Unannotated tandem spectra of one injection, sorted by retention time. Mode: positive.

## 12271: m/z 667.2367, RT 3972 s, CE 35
249.0307(30%)  286.9956(22%)  355.6926(29%)  494.7905(26%)  506.1232(38%)  525.6972(50%)  559.3991(29%)  606.6493(20%)  608.5230(26%)  623.3312(32%)  624.1434(33%)  648.9825(25%)  649.6093(100%)  650.3738(45%)

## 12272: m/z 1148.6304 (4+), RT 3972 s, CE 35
713.9761(8%)  820.1929(8%)  827.0913(10%)  876.7140(22%)  916.9622(7%)  926.1205(15%)  961.5416(25%)  1107.7137(8%)  1129.9736(5%)  1335.2942(100%)  1370.7723(23%)  1420.2638(6%)  1469.9895(11%)  1526.2526(14%)

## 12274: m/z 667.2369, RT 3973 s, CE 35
287.0117(10%)  307.2886(10%)  325.1333(11%)  380.3444(10%)  455.3547(14%)  486.4415(11%)  505.2239(32%)  536.7589(29%)  581.4755(11%)  609.5102(11%)  615.7083(12%)  645.7296(14%)  648.9517(100%)  649.8653(28%)

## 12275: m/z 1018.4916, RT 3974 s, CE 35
310.1513(43%)  461.3667(9%)  529.5288(8%)  691.5069(11%)  709.3947(14%)  727.3282(14%)  820.5649(7%)  838.4320(29%)  856.3129(100%)  879.1392(14%)  889.4064(24%)  982.2872(9%)  999.4576(7%)  1000.5337(38%)

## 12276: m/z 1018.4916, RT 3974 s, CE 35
310.1195(54%)  461.3700(11%)  709.4393(9%)  820.5625(10%)  838.4869(28%)  856.3561(100%)  857.3380(36%)  871.4180(13%)  889.3267(22%)  890.3700(10%)  943.6017(13%)  982.4868(11%)  1000.4274(49%)  1001.5192(17%)

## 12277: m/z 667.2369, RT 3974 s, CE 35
354.2051(27%)  433.0350(27%)  450.2926(32%)  456.3439(30%)  505.8865(100%)  554.7545(27%)  620.6957(43%)  622.4446(35%)  631.3845(44%)  642.7761(58%)  645.7410(59%)  649.4078(72%)  651.4372(27%)  653.5327(54%)

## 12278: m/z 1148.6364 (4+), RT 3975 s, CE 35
713.9727(19%)  735.4937(18%)  770.5868(18%)  827.2046(24%)  867.7236(18%)  905.1158(17%)  926.1045(23%)  961.8031(56%)  1334.5162(46%)  1335.4510(100%)  1370.9352(43%)  1420.2577(72%)  1469.1383(19%)  1526.6335(29%)

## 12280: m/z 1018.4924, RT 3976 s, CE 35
310.1856(60%)  691.6059(10%)  727.3206(32%)  838.3198(41%)  855.6508(21%)  856.4695(100%)  878.8015(17%)  879.8712(16%)  888.7449(13%)  889.5411(13%)  971.1595(12%)  982.5554(13%)  999.7948(13%)  1000.5459(47%)

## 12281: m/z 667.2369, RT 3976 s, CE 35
325.0757(41%)  407.0658(22%)  486.4609(26%)  487.1625(41%)  504.9817(45%)  575.5305(33%)  600.9456(25%)  631.0258(32%)  633.8836(32%)  635.2867(31%)  638.6415(24%)  648.5641(86%)  649.2824(100%)  650.0641(58%)

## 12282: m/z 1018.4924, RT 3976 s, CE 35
310.1208(59%)  461.3598(12%)  529.4765(13%)  709.5256(12%)  727.3820(16%)  820.5298(16%)  838.4175(35%)  839.5303(18%)  856.4048(100%)  857.4980(43%)  889.3494(25%)  982.5303(9%)  1000.4700(50%)  1001.4940(20%)

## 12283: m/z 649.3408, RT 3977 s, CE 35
271.1624(32%)  340.9634(27%)  422.3873(28%)  496.4952(29%)  508.4136(26%)  536.0532(51%)  556.2091(48%)  591.0374(28%)  612.4771(31%)  613.3559(50%)  617.1428(45%)  630.8979(77%)  631.6450(100%)  635.5259(31%)

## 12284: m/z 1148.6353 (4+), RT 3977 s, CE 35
770.7032(18%)  827.0316(21%)  876.7339(41%)  926.0464(20%)  926.6866(34%)  961.7357(43%)  1335.2062(53%)  1335.8641(100%)  1371.1443(59%)  1420.7610(45%)  1469.8761(19%)  1470.5012(20%)  1526.3744(17%)  1527.0916(22%)

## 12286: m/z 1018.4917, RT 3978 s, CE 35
310.1596(34%)  709.5238(11%)  727.3359(22%)  838.4971(27%)  855.6230(14%)  856.3922(100%)  879.0634(23%)  889.3546(29%)  914.6577(10%)  943.5090(10%)  971.0063(18%)  971.9019(14%)  998.8890(10%)  1000.4221(54%)

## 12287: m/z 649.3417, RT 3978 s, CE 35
271.1102(45%)  277.3433(41%)  482.1553(51%)  525.4576(40%)  576.3463(37%)  588.5563(42%)  605.5405(41%)  617.5063(100%)  621.3250(44%)  627.3246(43%)  630.0349(44%)  630.9351(90%)  631.5801(96%)  637.5806(54%)

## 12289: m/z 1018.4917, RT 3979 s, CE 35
310.1793(71%)  529.5372(22%)  691.5313(10%)  727.2648(26%)  820.6500(10%)  838.3522(41%)  839.5400(13%)  856.3335(100%)  857.4722(39%)  871.4072(13%)  889.4138(34%)  943.3372(12%)  1000.5007(53%)  1001.5005(16%)

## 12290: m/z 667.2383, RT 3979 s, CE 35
287.2199(31%)  325.2888(57%)  455.9487(25%)  477.4904(25%)  505.5212(26%)  534.6763(26%)  535.2834(40%)  586.9902(28%)  630.4330(21%)  631.3578(18%)  635.2917(22%)  642.2200(24%)  648.4999(69%)  649.5673(100%)

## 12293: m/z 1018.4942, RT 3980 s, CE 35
310.1360(49%)  529.6284(12%)  727.3837(24%)  820.4568(12%)  838.5183(25%)  856.4143(100%)  879.1071(43%)  889.4028(15%)  914.7716(11%)  971.0634(20%)  971.9639(13%)  982.4287(11%)  999.9935(17%)  1000.6748(27%)

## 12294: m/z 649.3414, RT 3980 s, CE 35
271.0616(19%)  485.0035(18%)  487.5735(16%)  549.4608(19%)  583.9634(22%)  603.0689(32%)  612.8462(20%)  613.5289(23%)  616.4164(33%)  620.0927(22%)  621.2281(16%)  630.5203(51%)  631.4281(100%)  639.9879(18%)

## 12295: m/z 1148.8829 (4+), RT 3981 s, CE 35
623.3962(13%)  827.2101(35%)  876.6147(20%)  926.2104(36%)  952.9082(15%)  961.5955(28%)  1130.6665(13%)  1335.3910(100%)  1370.3291(14%)  1371.0526(16%)  1420.4957(66%)  1439.2393(15%)  1469.9147(61%)  1526.7140(14%)

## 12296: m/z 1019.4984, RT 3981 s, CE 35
310.0547(66%)  461.5530(13%)  709.4913(7%)  727.5090(23%)  820.4331(11%)  838.3959(47%)  839.4973(24%)  856.3285(100%)  857.3831(59%)  889.3311(23%)  890.4536(15%)  943.5310(11%)  1000.4380(38%)  1001.3491(19%)

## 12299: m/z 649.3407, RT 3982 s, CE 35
371.3058(25%)  413.3964(30%)  463.2413(21%)  501.4579(24%)  522.4916(24%)  526.4123(36%)  591.9034(46%)  605.3448(31%)  612.6652(35%)  613.5263(28%)  621.5999(27%)  630.6335(91%)  631.5535(100%)  639.6185(37%)

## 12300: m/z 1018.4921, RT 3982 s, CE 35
310.2129(58%)  709.4791(15%)  727.3005(21%)  777.9795(12%)  838.5475(40%)  856.4578(100%)  879.1409(16%)  879.7775(28%)  889.4178(34%)  914.3270(18%)  971.0424(14%)  971.8872(27%)  999.7822(14%)  1000.5325(26%)

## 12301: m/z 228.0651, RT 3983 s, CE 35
85.0233(16%)  158.1944(6%)  168.0260(10%)  170.0184(9%)  174.9354(18%)  181.9944(14%)  197.9844(14%)  200.0392(20%)  207.9361(22%)  210.0027(100%)  211.1077(93%)  213.0939(11%)  216.0571(40%)  216.8602(9%)

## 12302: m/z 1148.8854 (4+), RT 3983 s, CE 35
621.9343(12%)  770.3996(17%)  827.0472(16%)  926.3979(17%)  961.4983(49%)  962.3123(18%)  1335.1973(100%)  1369.6726(18%)  1370.8816(18%)  1420.2653(57%)  1420.9419(13%)  1469.9562(14%)  1526.6342(17%)  1582.7092(15%)

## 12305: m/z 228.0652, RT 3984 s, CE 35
95.1218(3%)  124.0847(4%)  164.1213(4%)  172.1524(5%)  174.1813(4%)  175.2122(4%)  186.9968(100%)  191.9932(5%)  197.9534(7%)  200.1154(14%)  203.2147(9%)  208.0897(10%)  210.1673(35%)  211.1678(12%)

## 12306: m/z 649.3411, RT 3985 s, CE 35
309.3020(24%)  385.2216(27%)  394.2390(19%)  491.4186(19%)  519.6713(22%)  548.5818(28%)  563.8609(20%)  578.3958(26%)  588.5635(21%)  602.9824(33%)  613.5262(30%)  621.5594(29%)  630.4684(62%)  631.3045(100%)

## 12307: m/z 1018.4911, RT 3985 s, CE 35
310.0689(100%)  709.3826(34%)  765.7975(37%)  838.5944(45%)  855.9034(54%)  856.5552(100%)  878.9376(61%)  879.8345(37%)  889.4136(59%)  914.7655(38%)  971.2563(39%)  972.0198(27%)  982.5060(37%)  1000.3160(54%)

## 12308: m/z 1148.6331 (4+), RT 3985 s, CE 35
653.8126(12%)  770.6464(16%)  827.1425(20%)  876.5968(19%)  904.9948(14%)  939.1484(14%)  961.6331(42%)  1334.3746(30%)  1335.3680(100%)  1370.7755(49%)  1419.7048(14%)  1420.3878(26%)  1469.3795(12%)  1469.9927(58%)

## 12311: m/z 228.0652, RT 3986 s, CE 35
157.9631(4%)  170.0578(5%)  171.1673(4%)  172.0905(5%)  182.1349(5%)  186.9509(100%)  193.2114(4%)  198.0484(4%)  199.9849(14%)  208.0903(21%)  210.0721(27%)  211.0267(11%)  215.9255(17%)  217.0746(10%)

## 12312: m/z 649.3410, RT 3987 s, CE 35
271.1776(31%)  516.9576(18%)  549.0079(27%)  565.7762(20%)  578.0706(26%)  589.3823(33%)  591.8189(23%)  603.4215(29%)  613.5273(27%)  619.8768(19%)  624.1340(21%)  630.7762(66%)  631.4719(100%)  640.9109(41%)

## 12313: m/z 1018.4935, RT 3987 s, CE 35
310.0274(50%)  765.7866(20%)  778.5334(18%)  838.4196(42%)  851.5603(16%)  855.7841(34%)  856.4250(100%)  878.9103(42%)  880.0288(26%)  889.3927(24%)  914.4781(20%)  971.1646(85%)  971.9429(29%)  1000.3856(61%)

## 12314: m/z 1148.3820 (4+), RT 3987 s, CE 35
827.4647(18%)  867.6891(7%)  876.8973(25%)  905.3167(11%)  926.1746(15%)  961.5801(18%)  962.2721(13%)  1335.3866(100%)  1336.0791(27%)  1371.1527(35%)  1420.3815(29%)  1421.0646(16%)  1470.1176(13%)  1526.3546(24%)

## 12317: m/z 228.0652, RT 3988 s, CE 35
170.0010(10%)  171.9633(12%)  175.1057(10%)  184.1574(9%)  186.9996(100%)  197.9792(6%)  199.9617(8%)  207.1486(8%)  208.0472(42%)  210.1224(33%)  211.2229(18%)  212.2144(10%)  215.9671(36%)  216.9780(32%)

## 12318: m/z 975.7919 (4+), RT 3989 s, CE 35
648.3911(33%)  667.3550(13%)  704.9025(100%)  705.5308(28%)  799.4293(43%)  859.6437(18%)  927.6144(17%)  935.3267(25%)  942.4590(27%)  1034.1897(16%)  1245.7195(36%)  1563.7014(17%)  1692.0211(38%)  1692.8660(22%)

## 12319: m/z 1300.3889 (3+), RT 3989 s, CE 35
627.7805(31%)  975.4254(83%)  983.7329(29%)  1005.0625(18%)  1134.8923(49%)  1184.4681(22%)  1254.1783(24%)  1265.8258(21%)  1267.4222(44%)  1281.9316(32%)  1397.5470(25%)  1566.9135(35%)  1589.7435(100%)

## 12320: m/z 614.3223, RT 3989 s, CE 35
381.2203(21%)  449.8589(21%)  497.8123(24%)  508.2481(20%)  533.2748(56%)  555.7237(23%)  564.8759(23%)  568.1317(40%)  569.4371(22%)  585.6422(20%)  595.4348(100%)  596.2549(94%)  597.4464(35%)  599.6057(23%)

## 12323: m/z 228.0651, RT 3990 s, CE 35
140.0852(8%)  170.0274(8%)  182.0517(9%)  186.9650(100%)  192.1662(7%)  192.9500(7%)  200.0320(12%)  206.8576(22%)  207.9851(49%)  210.0709(30%)  211.0464(16%)  211.8480(9%)  213.2050(6%)  217.1018(7%)

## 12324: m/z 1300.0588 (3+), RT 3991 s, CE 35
1120.0554(55%)  1214.6738(18%)  1265.8851(32%)  1272.7477(88%)  1281.7905(100%)  1704.2539(53%)  1729.9729(48%)

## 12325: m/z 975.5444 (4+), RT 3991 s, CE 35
648.5759(47%)  704.8470(100%)  799.4750(57%)  818.0519(24%)  859.6740(23%)  927.6923(25%)  942.2050(29%)  953.5098(25%)  957.1642(44%)  959.9336(58%)  991.1782(40%)  1111.9728(29%)  1245.5056(23%)  1255.6378(65%)

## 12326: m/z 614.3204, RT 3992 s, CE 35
361.1768(22%)  427.2549(18%)  446.5251(20%)  534.5848(21%)  553.4423(21%)  569.5315(15%)  570.6364(15%)  579.0792(25%)  586.0833(12%)  587.5805(12%)  588.8566(13%)  595.2237(35%)  596.2480(100%)  597.2579(22%)

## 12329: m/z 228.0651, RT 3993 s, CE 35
158.0128(7%)  169.9836(8%)  184.1593(8%)  185.0548(9%)  186.8917(93%)  193.1496(10%)  200.1872(12%)  207.1673(66%)  208.1337(100%)  210.0845(35%)  211.1307(37%)  213.1107(13%)  215.9283(35%)  216.9811(62%)

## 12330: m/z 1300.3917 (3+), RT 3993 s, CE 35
716.5468(36%)  969.0295(32%)  1134.6931(34%)  1184.9049(57%)  1201.4833(15%)  1250.7898(100%)  1271.9219(38%)  1283.2611(25%)  1322.6555(38%)  1661.8079(35%)  1704.2738(73%)

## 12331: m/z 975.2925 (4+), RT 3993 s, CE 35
582.5847(9%)  639.8445(9%)  648.4597(26%)  704.8870(100%)  799.4752(31%)  800.7841(15%)  942.4656(34%)  957.4631(8%)  1102.8912(8%)  1138.0449(10%)  1179.9521(21%)  1245.9309(47%)  1563.8927(10%)  1692.1038(44%)

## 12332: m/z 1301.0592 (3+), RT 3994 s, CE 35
799.8767(37%)  836.4673(27%)  1249.5829(100%)  1255.1990(83%)  1319.7880(22%)  1408.4083(50%)  1409.6783(29%)  1481.7000(42%)  1551.1002(39%)  1563.5645(22%)  1564.1873(31%)  1572.0760(69%)  1620.2888(36%)  1655.1439(36%)

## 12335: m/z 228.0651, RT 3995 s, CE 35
121.0943(5%)  147.9877(4%)  172.0448(6%)  175.1689(5%)  182.0865(4%)  183.9401(5%)  186.9195(100%)  200.1613(22%)  205.1624(5%)  207.0995(16%)  208.0629(76%)  210.1703(40%)  213.1616(9%)  217.0313(57%)

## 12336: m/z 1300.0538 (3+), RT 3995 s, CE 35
799.7317(22%)  970.0483(33%)  998.9380(18%)  1102.3906(100%)  1165.7391(17%)  1245.7251(22%)  1247.4971(8%)  1254.7573(35%)  1283.0129(34%)  1409.0135(63%)  1542.8422(42%)  1585.4166(19%)

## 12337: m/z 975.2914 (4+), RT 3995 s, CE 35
591.9075(17%)  648.5154(24%)  667.4737(13%)  695.9871(13%)  704.9914(100%)  799.5580(33%)  942.4695(18%)  1180.0049(13%)  1245.6664(23%)  1246.3450(17%)  1256.1951(11%)  1408.9834(13%)  1550.6381(17%)  1691.8912(38%)

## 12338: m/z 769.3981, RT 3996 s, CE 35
379.4187(11%)  445.5333(10%)  457.1988(9%)  559.5991(8%)  583.3708(14%)  593.2984(9%)  607.4714(23%)  635.4988(9%)  637.4435(11%)  725.7319(8%)  733.4031(8%)  736.6313(21%)  750.6445(45%)  751.3635(100%)

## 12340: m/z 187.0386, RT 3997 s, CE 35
114.9709(24%)  130.9843(12%)  143.0090(100%)  159.0385(18%)

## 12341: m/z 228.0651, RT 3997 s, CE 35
109.1138(12%)  121.9952(5%)  135.0909(4%)  169.8085(13%)  171.0470(6%)  172.0808(6%)  181.9730(7%)  183.2012(6%)  186.9149(100%)  200.0812(15%)  208.0549(69%)  210.1132(29%)  215.8200(30%)  217.0162(47%)

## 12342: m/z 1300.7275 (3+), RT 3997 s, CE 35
778.1249(3%)  1013.3392(9%)  1228.1897(8%)  1246.6963(25%)  1271.2593(44%)  1274.4111(100%)  1282.7021(11%)  1333.9232(3%)  1408.3879(10%)  1479.3187(14%)  1486.5490(19%)  1550.4198(7%)  1682.4054(30%)  1998.3395(16%)

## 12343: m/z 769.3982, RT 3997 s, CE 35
411.3052(10%)  463.4039(17%)  467.4227(8%)  481.5170(15%)  589.1776(17%)  607.3539(18%)  614.8758(20%)  622.4453(8%)  625.4805(15%)  653.1422(15%)  722.7169(13%)  733.2697(12%)  750.5709(32%)  751.5081(100%)

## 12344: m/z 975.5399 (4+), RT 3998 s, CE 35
648.3889(93%)  704.2990(35%)  704.9916(100%)  777.4715(46%)  797.5984(37%)  799.5720(100%)  812.5011(39%)  860.8312(32%)  868.6131(61%)  942.4880(82%)  956.4600(41%)  957.6794(84%)  1245.7489(72%)  1804.8351(45%)

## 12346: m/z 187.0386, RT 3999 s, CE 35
115.0447(24%)  131.0107(14%)  142.9717(100%)  159.0040(14%)

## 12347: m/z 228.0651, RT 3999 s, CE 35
88.0611(15%)  153.1006(14%)  170.1553(17%)  175.1329(21%)  181.9763(11%)  182.9803(16%)  185.2059(15%)  186.7986(69%)  193.0019(16%)  207.9295(100%)  210.1477(76%)  210.9905(16%)  217.1341(30%)  219.0920(11%)

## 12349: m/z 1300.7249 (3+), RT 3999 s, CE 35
493.1143(65%)  799.3735(38%)  1131.0773(98%)  1179.6390(62%)  1183.8235(44%)  1218.2872(100%)  1240.8555(53%)  1267.6644(51%)  1389.4193(61%)  1408.8942(37%)  1423.8773(43%)  1550.2791(60%)  1554.4689(36%)  1711.1271(39%)

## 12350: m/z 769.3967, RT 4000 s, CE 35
293.2861(16%)  395.2294(22%)  413.2603(33%)  463.4216(15%)  504.3792(21%)  571.6537(21%)  600.4333(18%)  607.5163(41%)  733.1832(31%)  741.3224(17%)  750.9953(42%)  751.6204(100%)  753.3101(18%)  754.0289(20%)

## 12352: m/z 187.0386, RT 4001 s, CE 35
114.9511(24%)  131.0335(12%)  143.0216(100%)  158.9194(12%)

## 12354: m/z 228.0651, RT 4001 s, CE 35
144.0238(7%)  175.2138(8%)  186.1544(8%)  186.9964(100%)  193.1537(9%)  199.1181(6%)  199.9050(19%)  204.7600(5%)  207.0238(33%)  208.0019(56%)  210.0726(39%)  216.1671(25%)  216.9533(24%)  224.7511(8%)

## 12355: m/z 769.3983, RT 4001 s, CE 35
463.4058(20%)  571.3925(21%)  607.3859(76%)  643.2269(15%)  661.1150(15%)  682.2121(15%)  710.0002(12%)  717.0374(14%)  724.5931(15%)  733.2915(16%)  745.9700(14%)  750.7477(23%)  751.5821(100%)  753.8005(37%)

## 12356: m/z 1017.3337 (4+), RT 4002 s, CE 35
878.7584(24%)  914.0906(19%)  951.8722(20%)  957.5796(24%)  966.5872(29%)  970.6344(100%)  983.6663(22%)  989.7010(23%)  997.6692(20%)  998.7134(27%)  1063.6500(40%)  1155.7126(71%)  1247.4031(37%)  1268.7112(22%)

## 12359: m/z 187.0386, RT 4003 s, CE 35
115.0373(23%)  131.1004(13%)  143.0258(100%)  159.0446(16%)

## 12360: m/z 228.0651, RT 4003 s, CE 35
129.9982(6%)  167.9010(5%)  170.0491(5%)  186.9368(100%)  192.1324(6%)  193.1301(9%)  199.1033(4%)  200.1280(25%)  207.2058(38%)  208.1410(33%)  210.0218(35%)  211.0970(6%)  216.0425(6%)  217.0403(15%)

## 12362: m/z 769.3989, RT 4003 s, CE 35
318.3904(11%)  339.2411(20%)  571.5727(13%)  589.6701(19%)  607.5180(39%)  613.1191(13%)  618.2516(12%)  635.4631(11%)  686.0025(13%)  697.2877(15%)  707.5648(12%)  722.1657(13%)  733.9711(12%)  751.3137(100%)

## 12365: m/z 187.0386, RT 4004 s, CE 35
115.0423(23%)  131.0306(15%)  142.9880(100%)  146.0320(1%)  159.0286(15%)

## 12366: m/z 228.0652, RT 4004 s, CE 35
133.0637(7%)  153.1433(7%)  156.0647(7%)  170.1895(6%)  172.0794(20%)  174.8331(9%)  184.0675(9%)  186.9258(92%)  192.1814(6%)  208.0638(100%)  210.0972(42%)  211.0204(10%)  215.9556(12%)  216.9600(52%)

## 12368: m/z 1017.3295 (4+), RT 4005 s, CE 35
854.5400(27%)  886.9921(24%)  903.2920(22%)  965.9910(22%)  970.6772(26%)  971.9473(36%)  979.6743(35%)  982.7592(27%)  987.4854(27%)  996.0337(100%)  998.2495(66%)  1000.9553(89%)  1063.5177(23%)  1282.1735(25%)

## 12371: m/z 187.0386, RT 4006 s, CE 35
115.0216(24%)  131.0165(17%)  142.9834(100%)  159.0150(19%)

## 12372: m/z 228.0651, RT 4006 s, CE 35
93.1111(3%)  112.1372(4%)  146.1172(4%)  172.0630(9%)  182.1777(7%)  184.0107(6%)  186.8463(100%)  193.0769(15%)  197.9013(7%)  200.1353(5%)  208.0334(37%)  210.0377(42%)  211.2283(15%)  217.0597(19%)

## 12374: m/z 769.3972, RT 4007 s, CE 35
269.0850(13%)  339.3904(18%)  409.4105(15%)  429.2600(14%)  463.4358(67%)  483.5825(14%)  589.6125(15%)  607.4799(44%)  613.0920(17%)  635.3347(21%)  644.7813(15%)  716.8708(14%)  733.1804(43%)  751.4182(100%)

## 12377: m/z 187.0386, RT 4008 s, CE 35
115.0219(25%)  130.9701(14%)  142.9707(100%)  144.1232(1%)  145.9063(2%)  159.0081(15%)

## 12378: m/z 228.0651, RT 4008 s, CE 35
126.0907(5%)  168.1031(5%)  170.1031(5%)  172.0808(6%)  186.8079(100%)  192.2044(8%)  199.7783(6%)  204.9476(4%)  207.0296(9%)  208.1192(19%)  210.0151(23%)  211.1459(9%)  215.8168(9%)  216.9101(28%)

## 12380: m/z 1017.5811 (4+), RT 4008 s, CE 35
869.9194(30%)  878.7643(29%)  879.6188(44%)  901.4004(22%)  970.7506(65%)  995.9263(22%)  999.9706(88%)  1000.8474(56%)  1001.5073(34%)  1063.7454(23%)  1108.6077(24%)  1155.8560(100%)  1247.4684(23%)  1405.1542(28%)

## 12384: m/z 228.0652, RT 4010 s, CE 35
170.1660(8%)  172.1590(5%)  182.0109(9%)  186.9962(100%)  193.1570(8%)  198.0686(4%)  200.0102(16%)  205.1557(5%)  208.1549(30%)  210.1491(24%)  211.1256(5%)  213.0882(5%)  217.0892(10%)  219.1290(8%)

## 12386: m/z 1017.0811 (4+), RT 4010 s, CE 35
765.5831(9%)  855.7225(7%)  878.8271(12%)  970.6902(14%)  973.1711(9%)  1000.6099(100%)  1001.5364(11%)  1092.7585(10%)  1155.9490(9%)  1157.8684(8%)  1183.3937(8%)  1247.3433(14%)  1281.3698(15%)  1324.4493(10%)

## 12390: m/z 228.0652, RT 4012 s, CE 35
109.0938(9%)  166.1488(8%)  168.9179(6%)  169.9901(17%)  171.2035(7%)  181.9624(6%)  184.0319(10%)  187.0350(100%)  199.9852(16%)  208.0917(26%)  210.1475(57%)  211.2124(10%)  216.0702(12%)  217.1673(42%)

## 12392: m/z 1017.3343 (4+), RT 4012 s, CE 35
953.3956(11%)  970.7960(20%)  971.8403(10%)  978.0177(10%)  979.9951(11%)  983.3862(9%)  988.0303(28%)  998.8794(9%)  1000.6478(100%)  1093.1853(10%)  1120.4415(11%)  1155.8264(14%)  1348.0377(10%)  1410.3356(9%)

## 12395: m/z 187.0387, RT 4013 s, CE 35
115.0425(25%)  130.9991(11%)  143.0186(100%)  159.0193(15%)

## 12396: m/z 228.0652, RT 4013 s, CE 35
116.0887(5%)  151.0701(5%)  167.9598(4%)  182.0102(20%)  186.8324(100%)  192.1846(6%)  193.1604(5%)  200.2083(14%)  205.1162(8%)  207.0659(4%)  207.8273(13%)  210.1998(54%)  211.1321(7%)  217.0653(6%)

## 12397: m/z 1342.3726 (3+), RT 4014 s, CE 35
769.2137(15%)  789.4714(19%)  857.5686(20%)  892.3280(20%)  966.4326(22%)  1128.1062(33%)  1181.7966(48%)  1261.5876(90%)  1293.8015(24%)  1321.3999(66%)  1421.2701(54%)  1422.2655(31%)  1491.4790(19%)  1619.2382(100%)

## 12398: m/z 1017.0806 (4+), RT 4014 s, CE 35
879.4272(12%)  957.6506(16%)  967.1106(12%)  972.3977(20%)  979.2610(19%)  987.5425(27%)  988.3718(12%)  999.9794(26%)  1000.7202(100%)  1001.4805(15%)  1141.7976(12%)  1155.5435(15%)  1391.0195(14%)  1409.4174(13%)

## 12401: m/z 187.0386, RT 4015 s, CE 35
115.0632(22%)  130.9793(13%)  143.0457(100%)  146.0394(1%)  158.9669(12%)

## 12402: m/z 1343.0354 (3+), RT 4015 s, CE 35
795.7317(37%)  950.8202(26%)  970.7096(66%)  1128.6890(40%)  1188.5405(58%)  1264.1187(27%)  1284.4957(40%)  1303.7578(55%)  1304.5913(49%)  1478.0005(88%)  1494.9498(37%)  1561.9037(76%)  1619.1409(100%)  1632.8522(30%)

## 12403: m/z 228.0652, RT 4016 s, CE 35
94.1139(3%)  141.0577(3%)  144.9597(3%)  155.8031(4%)  182.0748(7%)  183.1495(3%)  186.9796(100%)  193.2133(15%)  200.1691(14%)  202.9126(3%)  207.8510(3%)  210.1612(35%)  211.2224(11%)  213.1845(4%)

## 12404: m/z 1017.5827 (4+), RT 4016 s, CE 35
951.7035(16%)  967.2419(15%)  970.7427(13%)  971.3538(16%)  983.0675(24%)  984.1240(10%)  987.6809(25%)  999.9308(22%)  1000.6179(100%)  1001.7202(16%)  1003.4882(11%)  1063.8984(12%)  1210.6333(12%)  1529.8856(10%)

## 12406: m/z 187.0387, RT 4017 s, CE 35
115.0334(23%)  131.0513(11%)  142.9656(100%)  145.8179(2%)  159.0047(15%)  169.1817(2%)  172.8742(2%)

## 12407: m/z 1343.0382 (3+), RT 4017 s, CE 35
608.6024(42%)  771.2787(88%)  1082.7388(64%)  1167.8024(38%)  1169.7469(80%)  1180.7399(54%)  1222.8508(49%)  1418.7098(88%)  1421.4799(100%)  1478.0959(98%)  1520.4032(48%)  1619.1449(47%)  1632.5446(81%)  1690.0607(78%)

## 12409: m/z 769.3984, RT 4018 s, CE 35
285.2521(31%)  437.1244(35%)  447.1958(44%)  463.4056(100%)  529.1004(33%)  557.3095(56%)  584.2651(37%)  589.6604(33%)  607.5623(60%)  618.5900(44%)  660.7787(53%)  719.4676(39%)  733.3199(93%)  751.1974(94%)

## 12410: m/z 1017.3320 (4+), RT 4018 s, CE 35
887.0553(9%)  951.1779(11%)  971.1620(13%)  972.4669(12%)  978.8589(8%)  983.3666(16%)  987.6116(10%)  996.2842(19%)  1000.4133(100%)  1001.1665(24%)  1108.6970(9%)  1266.5250(11%)  1486.9598(9%)  1529.7819(9%)

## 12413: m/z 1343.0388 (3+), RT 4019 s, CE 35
532.2161(60%)  575.6219(45%)  674.0850(63%)  726.3354(76%)  748.0269(69%)  806.5162(48%)  1222.9744(65%)  1269.9320(100%)  1285.7734(47%)  1288.4147(55%)  1420.7880(66%)  1533.8373(86%)  1594.7972(58%)  1625.6310(39%)

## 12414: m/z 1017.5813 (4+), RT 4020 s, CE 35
850.9164(7%)  856.6163(7%)  887.0289(10%)  972.7684(10%)  978.8141(10%)  983.1715(7%)  987.6528(9%)  988.3860(12%)  996.2736(11%)  1000.0291(10%)  1000.6660(100%)  1155.4031(7%)  1280.3130(7%)  1348.2482(8%)

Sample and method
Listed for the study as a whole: Petroselinum crispum, blank sample
Instrument: LTQ-FT (Thermo Fisher Scientific)
Sample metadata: tissue: shoot; organism: Petroselinum crispum; treatment: cultivation shelf grown, 34S labeled; cultivar: Paramount
Dataset: LC-MS analysis of parsley
Repository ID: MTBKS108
